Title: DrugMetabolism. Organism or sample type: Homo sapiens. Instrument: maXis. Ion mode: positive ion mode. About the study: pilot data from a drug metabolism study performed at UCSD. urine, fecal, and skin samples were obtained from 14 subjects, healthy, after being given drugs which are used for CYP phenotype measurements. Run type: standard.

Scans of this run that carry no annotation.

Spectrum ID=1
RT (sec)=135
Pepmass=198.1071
| m/z | I |
| :-: | :-: |
| 198.107 | 100 |
| 138.067 | 10 |
| 138.044 | 1 |
| 158.955 | 1 |

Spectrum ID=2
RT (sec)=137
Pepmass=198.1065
| m/z | I |
| :-: | :-: |
| 198.107 | 100 |
| 138.066 | 18 |
| 157.054 | 8 |
| 156.966 | 7 |

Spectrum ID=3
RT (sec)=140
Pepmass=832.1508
| m/z | I |
| :-: | :-: |
| 211.132 | 100 |
| 644.016 | 76 |
| 212.137 | 50 |
| 276.922 | 15 |
| 729.804 | 14 |
| 632.776 | 10 |
| 606.820 | 10 |
| 705.976 | 10 |
| 749.311 | 10 |
| 320.954 | 10 |
| 656.884 | 10 |
| 645.016 | 9 |
| 707.855 | 9 |
| 715.714 | 9 |
| 486.753 | 9 |
| 269.966 | 8 |
| 643.911 | 8 |
| 712.683 | 8 |

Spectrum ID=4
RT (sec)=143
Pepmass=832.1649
| m/z | I |
| :-: | :-: |
| 211.129 | 100 |
| 644.002 | 23 |
| 570.862 | 15 |
| 573.877 | 12 |
| 663.693 | 11 |
| 214.067 | 10 |
| 664.998 | 10 |
| 773.726 | 10 |
| 158.961 | 10 |
| 829.052 | 10 |
| 620.976 | 9 |
| 280.896 | 9 |
| 576.829 | 9 |
| 645.005 | 9 |
| 211.096 | 8 |
| 537.930 | 8 |
| 456.718 | 8 |
| 390.865 | 8 |

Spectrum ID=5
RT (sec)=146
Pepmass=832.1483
| m/z | I |
| :-: | :-: |
| 211.133 | 100 |
| 644.023 | 17 |
| 211.093 | 14 |
| 288.918 | 9 |
| 213.152 | 9 |
| 427.387 | 8 |
| 622.191 | 8 |
| 257.865 | 8 |
| 516.853 | 8 |
| 212.149 | 7 |
| 83.021 | 7 |
| 645.030 | 6 |
| 272.835 | 6 |
| 643.960 | 6 |
| 77.895 | 6 |
| 680.599 | 5 |
| 747.029 | 5 |
| 622.025 | 5 |

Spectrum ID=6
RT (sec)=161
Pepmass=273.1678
| m/z | I |
| :-: | :-: |
| 273.169 | 100 |
| 90.052 | 12 |
| 271.165 | 9 |
| 244.112 | 8 |
| 83.020 | 8 |
| 197.035 | 7 |
| 191.179 | 7 |
| 80.950 | 6 |
| 229.966 | 4 |
| 110.037 | 3 |

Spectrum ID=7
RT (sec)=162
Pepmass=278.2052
| m/z | I |
| :-: | :-: |
| 278.205 | 100 |
| 259.191 | 36 |
| 236.924 | 31 |
| 233.059 | 29 |
| 260.202 | 29 |
| 217.138 | 24 |
| 186.098 | 21 |
| 256.902 | 14 |

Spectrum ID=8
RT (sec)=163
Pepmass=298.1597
| m/z | I |
| :-: | :-: |
| 286.150 | 100 |
| 271.128 | 96 |
| 298.158 | 79 |
| 150.091 | 20 |
| 243.132 | 19 |
| 270.125 | 17 |
| 257.248 | 17 |
| 269.121 | 12 |
| 214.921 | 11 |
| 259.072 | 11 |
| 223.089 | 11 |
| 176.951 | 9 |
| 235.099 | 9 |
| 137.086 | 8 |
| 285.150 | 8 |
| 216.119 | 7 |
| 273.904 | 6 |

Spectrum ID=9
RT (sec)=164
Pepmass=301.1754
| m/z | I |
| :-: | :-: |
| 301.175 | 100 |
| 286.150 | 15 |
| 271.130 | 8 |
| 243.133 | 4 |
| 287.154 | 1 |
| 281.739 | 1 |
| 132.997 | 1 |
| 197.013 | 1 |
| 119.841 | 1 |
| 196.947 | 1 |
| 216.118 | 1 |
| 297.189 | 1 |
| 273.137 | 1 |
| 272.132 | 1 |
| 270.117 | 1 |
| 174.948 | 1 |
| 197.056 | 1 |
| 217.074 | 1 |

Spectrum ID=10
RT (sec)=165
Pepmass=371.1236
| m/z | I |
| :-: | :-: |
| 371.125 | 100 |
| 190.084 | 88 |
| 221.032 | 72 |
| 220.041 | 35 |
| 191.089 | 17 |
| 222.037 | 15 |
| 223.038 | 15 |
| 205.076 | 14 |
| 204.028 | 13 |
| 353.109 | 9 |
| 227.099 | 9 |
| 252.874 | 7 |
| 349.006 | 6 |
| 297.146 | 6 |
| 241.032 | 6 |
| 173.077 | 6 |
| 353.227 | 6 |
| 209.062 | 5 |

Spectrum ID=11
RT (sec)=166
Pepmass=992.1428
| m/z | I |
| :-: | :-: |
| 371.122 | 100 |
| 372.128 | 21 |
| 190.082 | 15 |
| 221.031 | 11 |
| 373.128 | 6 |
| 372.092 | 5 |

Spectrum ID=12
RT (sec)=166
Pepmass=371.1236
| m/z | I |
| :-: | :-: |
| 190.084 | 100 |
| 371.122 | 96 |
| 221.032 | 57 |
| 220.042 | 30 |
| 204.030 | 29 |
| 191.081 | 15 |
| 353.110 | 13 |
| 222.040 | 12 |
| 269.985 | 8 |
| 173.090 | 6 |
| 355.123 | 6 |
| 313.212 | 5 |
| 327.994 | 5 |
| 309.906 | 4 |
| 331.038 | 4 |
| 232.915 | 4 |
| 354.940 | 4 |
